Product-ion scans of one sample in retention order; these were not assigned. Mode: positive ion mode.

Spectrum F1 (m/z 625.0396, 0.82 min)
393.9695:2 413.9768:1 415.9724:1 455.9860:1 475.9934:2 477.9890:4 540.0054:10 541.0065:1 558.0170:4 622.0292:100 623.0328:17

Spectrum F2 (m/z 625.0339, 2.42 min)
331.9536:1 393.9692:2 413.9763:1 415.9731:2 455.9869:2 475.9940:2 477.9895:4 540.0062:11 541.0087:1 558.0167:4 622.0295:100 623.0320:17

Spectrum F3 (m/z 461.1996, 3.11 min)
285.1337:1 337.2055:1 459.1813:14 461.1990:100

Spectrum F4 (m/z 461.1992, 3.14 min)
269.1000:2 459.1826:59 461.2001:100

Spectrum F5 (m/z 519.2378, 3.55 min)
517.2277:24 519.2402:100

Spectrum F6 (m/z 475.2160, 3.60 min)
107.0866:6 123.1185:5 125.0957:20 162.0733:7 202.1053:23 326.1980:16 333.1630:10 373.1965:34 374.2015:8 473.2852:35 475.2169:100

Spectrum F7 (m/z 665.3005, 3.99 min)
475.2265:2 512.6527:2 522.5229:6 523.5253:2 622.0266:21 623.0306:4 665.3003:100

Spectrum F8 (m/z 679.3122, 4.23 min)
184.0714:8 622.0286:5 677.3135:4 679.3160:100

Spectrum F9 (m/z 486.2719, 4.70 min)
135.0646:4 368.8923:4 484.2589:18 486.2731:100

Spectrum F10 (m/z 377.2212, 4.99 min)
313.2048:3 331.2209:5 375.2011:17 377.2205:100

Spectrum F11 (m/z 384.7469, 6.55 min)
86.0984:9 124.9991:13 154.9440:14 163.0170:22 172.9541:9 180.9562:12 184.0739:16 190.9625:10 198.9664:5 216.9783:9 258.0402:9 285.1705:6 303.1838:33 319.1935:17 337.2056:100 338.2108:19 355.2177:13 365.2646:7

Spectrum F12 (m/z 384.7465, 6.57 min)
86.0988:16 125.0002:18 133.0641:9 136.9316:12 154.9430:16 163.0144:14 180.9581:7 184.0712:18 190.9599:16 216.9753:11 285.1740:12 303.1840:29 311.1922:7 319.1966:18 321.1955:9 337.2045:100 338.2011:17 355.2145:12

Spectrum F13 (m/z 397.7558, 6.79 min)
86.0975:14 125.0002:14 163.0153:23 184.0742:14 190.9634:8 198.9688:9 216.9812:16 258.0422:7 283.2626:37 311.1917:33 312.1988:11 319.1912:23 329.1970:30 335.1889:7 337.2054:100 338.2121:24 339.2184:10 355.2145:10

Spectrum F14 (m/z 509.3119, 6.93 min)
104.1077:4 184.0734:7 507.3007:15 509.3146:100

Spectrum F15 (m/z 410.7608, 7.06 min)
86.0970:17 95.0889:5 124.9991:10 163.0142:9 180.9570:5 184.0739:9 319.1982:19 320.1984:5 337.2043:100 338.2112:21 339.2172:5 341.1989:5 355.2123:11 371.2604:4

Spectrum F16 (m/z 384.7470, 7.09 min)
86.0981:15 125.0005:14 136.9307:12 154.9425:9 163.0146:27 172.9516:15 180.9568:11 184.0724:14 190.9617:9 198.9690:19 216.9791:9 285.1729:9 303.1848:42 311.1937:9 319.1940:19 337.2034:100 338.2106:24 365.2618:7

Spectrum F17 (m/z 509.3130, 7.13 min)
133.0880:3 184.0709:5 507.3019:14 509.3155:100

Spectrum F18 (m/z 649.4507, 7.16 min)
184.0733:15 508.5129:5 646.4017:2 649.4490:100

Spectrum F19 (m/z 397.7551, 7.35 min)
86.0977:15 125.0001:14 163.0154:16 172.9523:8 180.9571:8 184.0744:24 216.9795:9 311.1898:33 312.1885:9 317.1826:12 319.1962:16 329.2020:26 335.1841:9 337.2046:100 338.2118:25 339.2203:10 355.2180:15 396.2297:8

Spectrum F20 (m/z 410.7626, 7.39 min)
81.0722:4 86.0974:13 125.0002:15 163.0159:17 166.0618:4 181.0266:5 184.0728:13 198.9684:9 216.9791:7 258.0417:5 319.1936:27 320.1953:4 337.2063:100 338.2093:28 339.2241:5 355.1863:4 355.2148:22 408.2361:4

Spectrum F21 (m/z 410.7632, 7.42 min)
86.0980:13 105.0710:3 125.0002:9 154.9426:3 162.9487:6 163.0156:16 180.9570:3 181.0268:6 184.0743:18 198.9678:5 216.9786:8 319.1956:21 320.1970:7 337.2050:100 338.2082:21 339.2130:3 355.2140:11 356.2189:7

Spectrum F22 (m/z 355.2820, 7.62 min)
184.0715:12 264.2701:3 265.2739:3 282.3154:3 355.2832:100

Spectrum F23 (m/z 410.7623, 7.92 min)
86.0977:9 98.9865:3 125.0021:9 133.1023:2 163.0154:13 180.9582:4 181.0269:4 184.0747:10 198.9671:5 216.9789:5 319.1945:17 320.1944:2 335.1937:3 337.2061:100 338.2072:22 339.2140:4 355.2129:17 356.2151:3

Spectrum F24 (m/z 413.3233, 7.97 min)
86.0991:3 125.0003:4 163.0158:5 180.9585:2 181.0267:2 184.0732:6 198.9699:2 216.9813:3 258.0440:1 319.1947:10 320.2017:2 337.2051:48 338.2094:10 339.2123:3 355.2151:6 356.2173:2 360.2180:1 413.3242:100

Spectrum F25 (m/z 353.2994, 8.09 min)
86.0989:7 125.0005:16 184.0730:100 185.0760:9 264.2688:12 303.1861:5

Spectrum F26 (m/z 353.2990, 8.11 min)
86.0964:5 125.0001:22 184.0734:100 185.0734:6 264.2708:11 265.2712:5

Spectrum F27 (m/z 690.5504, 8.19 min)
86.0973:1 125.0006:2 146.9811:1 184.0734:100 185.0767:5 482.4650:1 522.5228:2 523.4721:1 530.5286:1 548.5405:53 549.4893:5 549.5431:19 550.4933:2 550.5471:4 628.4381:2 687.5133:1 690.5400:3

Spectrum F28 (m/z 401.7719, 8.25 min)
86.0979:5 124.9993:10 184.0731:100 185.0759:9 202.0381:6 211.0591:5 216.0565:9 258.0041:8 260.0264:6 270.0135:20 272.0089:8 283.0345:10 390.2667:11 399.2097:19 400.2114:8

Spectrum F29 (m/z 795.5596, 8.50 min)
86.0976:2 125.0004:2 146.9817:10 184.0731:100 185.0764:6 544.5090:5 545.5117:2 611.5020:2 655.5648:2 668.5010:11 669.5024:4 727.5757:14 728.5763:7 729.5753:2 735.5222:2 736.4933:1 792.5496:3 793.5670:2

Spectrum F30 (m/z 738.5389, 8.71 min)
86.0974:4 146.9818:17 164.0090:7 184.0736:100 185.0768:14 186.0769:3 533.4939:10 534.4968:4 555.4761:5 575.5039:7 597.4860:4 601.5203:28 602.5219:7 679.4680:26 680.4722:10 681.4749:4 735.5733:7 738.5388:17

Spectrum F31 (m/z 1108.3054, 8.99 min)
86.0986:9 146.9829:37 184.0733:91 545.4579:10 571.4691:11 669.4466:20 695.4632:24 706.5347:12 727.5711:11 728.5194:100 729.5231:39 730.5283:10 732.5496:14 753.5856:17 754.5373:82 755.5419:33 756.5474:28 782.5692:24

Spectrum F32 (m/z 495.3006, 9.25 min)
492.5433:5 495.3002:100

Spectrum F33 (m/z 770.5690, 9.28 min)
86.0982:3 146.9820:19 184.0733:100 185.0758:6 571.4702:3 575.5043:4 597.4829:7 598.4881:3 601.5192:4 602.5214:2 721.4793:6 722.4835:3 754.5394:4 755.5400:2 756.5518:3 758.5704:7 759.5742:2 768.5900:4

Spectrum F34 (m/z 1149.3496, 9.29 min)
146.9821:14 184.0733:100 185.0754:6 597.4858:11 598.4866:5 721.4781:19 722.4819:9 723.4919:6 754.5375:14 755.5413:6 756.5515:6 758.5701:37 759.5740:14 760.5839:10 780.5520:79 781.5567:34 782.5635:22 783.5688:7

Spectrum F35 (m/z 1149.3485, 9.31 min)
146.9821:13 184.0735:100 185.0773:5 575.5027:4 597.4855:11 721.4780:20 722.4815:8 723.4900:5 754.5351:12 755.5403:4 756.5510:6 758.5696:38 759.5747:16 760.5823:9 780.5518:80 781.5560:34 782.5637:20 783.5709:7

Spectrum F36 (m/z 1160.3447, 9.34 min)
86.0980:3 146.9821:16 184.0734:23 575.5041:4 597.4855:13 598.4880:5 599.4944:2 721.4775:25 722.4824:11 723.4887:6 758.5697:6 759.5768:2 780.5516:100 781.5563:45 782.5635:23 783.5677:8 784.5772:4 806.5699:4

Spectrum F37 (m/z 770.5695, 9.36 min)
86.0984:3 146.9822:17 184.0734:100 185.0756:6 575.5037:4 597.4883:8 598.4922:4 601.5206:4 602.5231:2 708.4926:2 709.5140:2 721.4777:7 722.4819:3 754.5386:3 758.5688:6 759.5726:2 767.5723:2 768.5867:4

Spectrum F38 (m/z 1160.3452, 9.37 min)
86.0983:4 146.9818:16 184.0735:26 575.5062:5 597.4863:14 598.4904:5 599.5003:2 721.4785:27 722.4811:10 723.4929:5 758.5689:6 759.5756:3 780.5522:100 781.5551:43 782.5643:21 783.5694:7 784.5827:4 806.5698:4

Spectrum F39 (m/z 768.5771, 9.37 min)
86.0982:4 146.9820:21 184.0734:100 185.0770:6 575.5032:4 597.4838:8 601.5169:5 706.4854:5 707.4998:7 708.5013:3 721.4762:8 722.4797:4 754.5350:4 758.5709:7 759.5745:4 765.5627:4 766.5664:8 768.5856:5

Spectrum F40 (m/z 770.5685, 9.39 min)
86.0982:3 146.9822:19 184.0734:100 185.0776:6 571.4722:2 575.5032:4 597.4846:8 598.4902:3 601.5211:6 602.5214:2 708.4959:2 709.5148:4 721.4785:9 722.4835:3 754.5386:2 758.5686:8 759.5737:3 768.5856:5

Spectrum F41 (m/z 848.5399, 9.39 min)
86.0993:5 146.9821:34 184.0748:4 575.5004:9 576.5112:5 597.4854:25 598.4883:9 599.4984:4 721.4778:35 722.4817:18 723.4915:10 724.4948:3 780.4435:3 780.5527:100 781.5548:54 782.5698:23 783.5739:4 848.5374:4

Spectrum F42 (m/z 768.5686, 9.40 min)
86.0986:4 146.9818:21 184.0733:100 185.0761:6 575.5048:4 597.4876:9 598.4911:3 601.5176:5 706.4869:3 707.4973:6 708.4984:3 721.4802:8 722.4811:4 754.5349:3 758.5715:6 759.5736:3 765.5564:4 766.5665:6

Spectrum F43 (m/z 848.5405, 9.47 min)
86.0973:3 146.9818:29 184.0737:4 575.5042:10 576.5054:5 597.4875:21 598.4840:9 599.5051:3 721.4147:3 721.4794:35 722.4792:14 723.4859:8 724.4971:4 780.5516:100 781.4703:4 781.5543:49 782.5623:20 783.5665:6

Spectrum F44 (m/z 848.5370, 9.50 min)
86.0978:5 146.9819:29 184.0713:6 524.3004:2 575.5082:8 576.5054:4 577.5176:2 597.4848:24 598.4920:12 721.4778:27 722.4830:17 723.4857:7 724.5006:3 780.5530:100 781.4199:2 781.5535:47 782.5645:25 783.5646:5

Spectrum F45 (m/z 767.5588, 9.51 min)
86.0974:5 146.9821:28 184.0733:100 185.0760:7 575.5030:4 597.4851:7 598.4879:3 705.4808:10 706.4899:4 707.4958:12 708.5020:4 709.5126:11 710.5134:5 721.4789:8 722.4849:4 756.5484:4 758.5703:7 764.5574:7

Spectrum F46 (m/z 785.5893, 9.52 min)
86.0979:3 125.0006:2 146.9822:16 184.0734:100 185.0763:6 576.5100:2 577.5166:4 578.5199:1 598.4888:3 599.4979:7 600.5028:2 722.4810:2 723.4903:8 724.4959:3 781.5538:2 782.5630:12 783.5681:5 785.5881:3

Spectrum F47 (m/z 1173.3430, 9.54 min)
146.9829:24 184.0736:31 575.5032:6 597.4865:14 623.5033:5 721.4800:24 722.4838:11 723.4839:5 747.4971:11 758.5727:7 780.5529:100 781.5548:44 782.5612:23 783.5655:7 806.5684:44 807.5712:23 808.5775:14 810.5919:6

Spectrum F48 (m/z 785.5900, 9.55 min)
86.0982:2 124.9997:2 146.9823:14 184.0735:100 185.0766:5 576.5074:2 577.5169:4 578.5203:1 598.4899:3 599.4980:6 600.5022:2 722.4827:2 723.4906:7 724.4957:2 781.5547:2 782.5638:11 783.5671:5 785.5900:3

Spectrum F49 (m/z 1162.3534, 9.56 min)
86.0980:4 146.9824:18 184.0736:47 575.5060:5 597.4855:13 598.4905:5 721.4788:22 722.4807:9 723.4940:6 758.5719:12 759.5742:5 780.5529:100 781.5558:42 782.5649:24 783.5688:9 784.5818:6 806.5686:10 807.5729:4

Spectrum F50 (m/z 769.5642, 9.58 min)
86.0972:5 146.9825:33 184.0731:100 185.0765:6 563.5393:6 575.5036:4 597.4872:9 601.5194:4 627.5350:7 707.4943:8 708.5022:4 709.5161:17 710.5137:4 721.4849:7 722.4860:5 754.5353:5 758.5704:7 766.5632:8

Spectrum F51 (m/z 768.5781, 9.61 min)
86.0983:7 146.9818:34 184.0736:100 185.0777:6 195.0008:6 563.5434:6 597.4866:10 601.5181:6 627.5353:5 706.4858:5 707.4958:8 708.5133:6 709.5119:13 710.5231:6 721.4790:12 758.5728:8 766.5705:11 768.5874:20

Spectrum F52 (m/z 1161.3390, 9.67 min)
146.9823:19 184.0730:64 575.5078:5 597.4843:12 598.4919:6 721.4791:25 722.4792:14 723.4918:6 747.4935:6 758.5701:12 759.5700:6 780.5518:100 781.5544:46 782.5616:27 783.5720:8 784.5811:8 806.5674:18 807.5683:8

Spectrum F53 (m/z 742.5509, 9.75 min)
86.0988:4 120.9673:7 146.9820:21 164.0084:21 184.0731:100 185.0775:5 195.0034:7 537.4887:6 559.4708:5 577.5204:9 578.5227:4 599.5013:10 601.5101:5 682.5204:6 683.4951:8 697.4765:6 740.5197:11 742.5452:15

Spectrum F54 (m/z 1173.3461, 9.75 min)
146.9821:21 184.0728:43 597.4841:15 623.5010:8 721.4781:26 722.4753:8 723.4891:6 747.4891:12 748.4955:6 758.5671:10 780.5521:100 781.5549:47 782.5649:24 783.5684:10 784.5824:13 806.5663:57 807.5709:27 808.5771:18

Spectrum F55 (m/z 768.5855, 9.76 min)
86.0986:8 146.9817:39 184.0731:100 185.0759:6 195.0031:25 561.5250:6 563.5378:15 564.5466:5 585.5324:6 597.4858:11 707.4954:12 708.5182:9 709.5148:29 710.5209:13 721.4733:6 758.5631:6 766.5717:10 768.5854:27

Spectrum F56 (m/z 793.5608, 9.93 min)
86.0983:13 146.9820:100 184.0729:60 195.0028:29 575.5012:8 597.4804:20 598.4916:8 623.5031:19 624.5079:13 625.5198:8 721.4767:16 722.4822:8 747.4963:18 748.4953:14 749.5022:9 780.5524:48 781.5552:25 782.5660:17

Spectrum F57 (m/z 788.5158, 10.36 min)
86.0972:1 125.0003:2 146.9805:2 167.9806:3 184.0732:100 185.0761:7 185.9897:1 186.0777:1 195.0025:2 198.9752:1 784.5903:2 785.5864:3 786.6033:5 788.5173:23

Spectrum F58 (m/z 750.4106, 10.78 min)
158.9671:1 184.0743:6 216.9228:2 226.9486:1 605.5420:2 606.5401:1 693.3435:1 694.3645:2 709.3812:100 710.2726:1 710.3854:45 711.3822:47 712.3834:15 713.3899:2 747.5115:2 748.4903:1 750.4023:2

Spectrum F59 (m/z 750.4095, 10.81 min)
184.0741:5 226.9515:2 352.8944:1 577.5217:1 578.5148:1 605.5534:1 693.3467:1 709.3814:100 710.2158:1 710.3859:42 711.3802:57 712.3823:17 713.3811:4 747.5057:1 750.4043:2

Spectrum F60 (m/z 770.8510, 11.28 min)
90.9787:4 158.9639:13 164.0085:8 184.0756:5 195.0024:54 226.9517:100 227.9538:6 265.9652:9 294.9386:9 362.9243:21 430.9125:11 575.4975:8 597.4908:8 603.5308:9 604.5413:8 627.5121:6 767.5351:6 768.5496:7

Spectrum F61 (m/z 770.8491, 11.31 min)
90.9782:5 146.9843:6 158.9637:17 164.0083:7 195.0020:76 226.9516:100 227.9557:4 265.9611:11 294.9379:10 362.9265:19 430.9133:16 575.4972:8 597.4855:5 603.5300:7 604.5419:11 626.5212:6 767.4770:4 767.5225:6

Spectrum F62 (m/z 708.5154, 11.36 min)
129.9885:7 184.0770:14 226.9506:26 265.9629:16 439.1942:10 495.2662:73 496.2715:20 497.2739:9 551.3263:95 552.3295:45 553.3365:9 607.3915:100 608.3973:48 609.3987:11 663.4510:85 664.4599:43 665.4578:9

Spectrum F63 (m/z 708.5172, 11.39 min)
129.9882:7 158.9651:7 184.0729:15 197.9736:6 226.9509:23 265.9595:13 439.2083:10 495.2660:88 496.2682:15 551.3271:100 552.3302:42 607.3149:7 607.3890:98 608.3936:35 609.3899:8 663.4547:78 664.4577:33 665.4697:11

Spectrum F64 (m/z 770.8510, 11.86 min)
90.9767:4 158.9632:16 164.0083:3 184.0759:3 195.0030:35 226.9511:100 227.9552:4 265.9586:5 294.9372:6 362.9276:18 430.9138:16 575.5063:5 597.4808:4 603.5388:5 604.5419:3 626.5175:3 767.5323:3 768.5469:5

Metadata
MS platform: impact
Sample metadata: blank injection
Method: C18 RP-UHPLC positive maXis Impact
Keywords: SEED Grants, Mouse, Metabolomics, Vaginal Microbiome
